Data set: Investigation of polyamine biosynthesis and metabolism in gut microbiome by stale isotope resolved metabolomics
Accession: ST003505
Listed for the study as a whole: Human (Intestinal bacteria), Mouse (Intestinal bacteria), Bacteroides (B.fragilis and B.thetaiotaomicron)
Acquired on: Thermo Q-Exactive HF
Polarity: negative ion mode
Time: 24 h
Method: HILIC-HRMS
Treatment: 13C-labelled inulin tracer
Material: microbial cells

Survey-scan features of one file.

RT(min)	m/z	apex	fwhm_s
15.85	61.994	2.1e6	2
15.85	68.994	2.0e6	5
15.85	115.074	1.7e6	3
15.85	87.043	8.1e5	29
15.85	88.986	7.3e5	14
15.85	121.027	6.7e5	8
15.85	59.012	6.1e5	3
15.85	90.969	4.1e5	16
15.86	61.995	1.2e6	1
15.88	65.012	1.0e6	6
15.88	143.105	5.0e5	3
15.89	60.979	6.5e5	2
15.90	115.074	1.5e6	6
15.90	143.105	6.1e5	5
15.90	121.027	5.6e5	3
15.91	61.004	7.2e5	4
15.92	91.020	5.0e6	6
15.92	61.004	9.5e5	1
15.92	59.012	5.4e5	4
15.92	61.995	1.1e6	1
15.92	60.978	6.2e5	2
15.96	91.020	5.3e6	2
15.96	68.994	2.0e6	6
15.96	96.967	1.5e6	15
15.96	65.012	1.4e6	2
15.96	93.032	8.5e5	5
15.96	84.007	8.2e5	3
15.97	115.074	1.9e6	6
15.97	121.027	6.9e5	6
15.97	59.012	6.6e5	3
15.98	61.995	1.2e6	1
15.98	65.012	1.1e6	2
16.02	91.020	5.5e6	2
16.02	68.994	1.9e6	3
16.02	65.012	1.3e6	1
16.02	100.983	7.1e5	3
16.02	59.012	7.0e5	2
16.02	143.105	5.7e5	8
16.02	61.986	4.1e6	5
16.02	101.058	2.7e6	3
